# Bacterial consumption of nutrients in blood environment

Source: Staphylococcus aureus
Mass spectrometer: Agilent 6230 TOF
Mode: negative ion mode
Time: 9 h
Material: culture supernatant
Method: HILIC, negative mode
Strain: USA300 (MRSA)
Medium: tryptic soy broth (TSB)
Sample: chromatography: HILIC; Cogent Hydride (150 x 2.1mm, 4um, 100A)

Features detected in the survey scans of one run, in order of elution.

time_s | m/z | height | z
1209 | 90.136 | 1.1e4 | -
1210 | 222.877 | 5.3e3 | -
1213 | 1038.004 | 7.2e3 | -
1215 | 346.901 | 5.8e3 | -
1216 | 489.015 | 6.5e3 | -
1218 | 240.955 | 6.0e3 | -
1222 | 1037.997 | 7.5e3 | -
1223 | 111.871 | 8.4e3 | -
1223 | 222.876 | 5.5e3 | -
1224 | 296.906 | 7.3e3 | -
1225 | 90.135 | 1.1e4 | -
1225 | 336.788 | 5.6e3 | -
1229 | 240.950 | 5.5e3 | -
1235 | 212.928 | 5.8e3 | -
1238 | 154.887 | 8.4e3 | -
1238 | 489.014 | 5.6e3 | -
1240 | 296.901 | 7.2e3 | -
1247 | 111.871 | 8.4e3 | -
1248 | 90.137 | 1.1e4 | -
1251 | 296.906 | 7.4e3 | -
1251 | 137.007 | 6.2e3 | -
1253 | 1021.624 | 7.8e3 | -
1254 | 289.947 | 6.6e3 | -
1254 | 222.873 | 6.1e3 | -
1254 | 164.922 | 6.0e3 | -
1255 | 240.950 | 5.3e3 | -
1258 | 154.885 | 8.5e3 | -
1259 | 366.918 | 6.5e3 | -
1261 | 265.855 | 5.7e3 | -
1262 | 111.866 | 8.7e3 | -
1264 | 211.935 | 6.1e3 | -
1265 | 1021.651 | 7.5e3 | -
1271 | 1021.619 | 7.8e3 | -
1271 | 235.032 | 6.1e3 | -
1272 | 211.931 | 7.2e3 | -
1273 | 253.828 | 5.6e3 | -
1277 | 1021.630 | 8.3e3 | -
1277 | 333.079 | 5.3e3 | -
1279 | 164.921 | 6.4e3 | -
1283 | 296.904 | 8.4e3 | -
1283 | 346.903 | 5.9e3 | -
1288 | 194.936 | 6.5e3 | -
1292 | 90.137 | 1.1e4 | -
1294 | 212.929 | 5.7e3 | -
1295 | 222.876 | 5.5e3 | -
1295 | 253.829 | 5.4e3 | -
1296 | 111.869 | 8.6e3 | -
1300 | 240.951 | 5.5e3 | -
1301 | 1022.787 | 5.5e3 | -
1303 | 314.926 | 5.4e3 | -
1304 | 365.032 | 5.7e3 | -
1305 | 164.919 | 6.0e3 | -
1305 | 298.894 | 5.3e3 | -
1306 | 212.840 | 6.0e3 | -
1310 | 111.867 | 8.6e3 | -
1313 | 172.861 | 7.7e3 | -
1313 | 164.922 | 5.6e3 | -
1317 | 357.004 | 7.0e3 | -
1317 | 489.020 | 6.2e3 | -
1317 | 212.929 | 5.8e3 | -
1325 | 111.870 | 8.2e3 | -
1325 | 212.840 | 6.4e3 | -
1327 | 164.919 | 6.4e3 | -
1327 | 489.022 | 6.2e3 | -
1330 | 296.904 | 7.8e3 | -
1331 | 243.821 | 5.3e3 | -
1335 | 346.901 | 5.6e3 | -
1337 | 240.954 | 5.8e3 | -
1338 | 366.920 | 7.6e3 | -
1342 | 212.928 | 5.3e3 | -
1345 | 172.861 | 7.1e3 | -
1351 | 1021.614 | 8.4e3 | -
1351 | 212.927 | 5.3e3 | -
1352 | 90.137 | 1.1e4 | -
1352 | 212.842 | 6.3e3 | -
1353 | 111.867 | 8.5e3 | -
1355 | 172.861 | 8.1e3 | -
1355 | 296.900 | 7.8e3 | -
1356 | 346.902 | 5.7e3 | -
1360 | 1037.999 | 7.6e3 | -
1361 | 154.885 | 8.8e3 | -
1363 | 63.985 | 1.0e4 | -
1363 | 357.006 | 7.3e3 | -
1364 | 1021.622 | 8.0e3 | -
1367 | 296.905 | 8.3e3 | -
1370 | 346.903 | 6.1e3 | -
1373 | 211.934 | 7.1e3 | -
1373 | 222.872 | 6.2e3 | -
1376 | 366.921 | 8.3e3 | -
1377 | 1021.650 | 7.8e3 | -
1377 | 333.080 | 5.8e3 | -
1380 | 1022.786 | 6.0e3 | -
1382 | 489.022 | 7.1e3 | -
1382 | 212.932 | 5.8e3 | -
1382 | 212.840 | 5.7e3 | -
1384 | 111.866 | 8.3e3 | -
1386 | 212.929 | 6.1e3 | -
1390 | 1037.999 | 7.4e3 | -
1395 | 90.136 | 1.0e4 | -
1403 | 240.954 | 5.3e3 | -
1404 | 164.917 | 5.3e3 | -
1406 | 235.031 | 5.8e3 | -
1406 | 489.016 | 5.5e3 | -
1407 | 62.989 | 5.3e3 | -
1412 | 289.947 | 6.4e3 | -
1413 | 90.137 | 1.0e4 | -
1418 | 240.951 | 5.6e3 | -
1419 | 357.005 | 8.0e3 | -
1419 | 212.934 | 6.0e3 | -
1420 | 164.922 | 6.1e3 | -
1428 | 489.015 | 7.3e3 | -
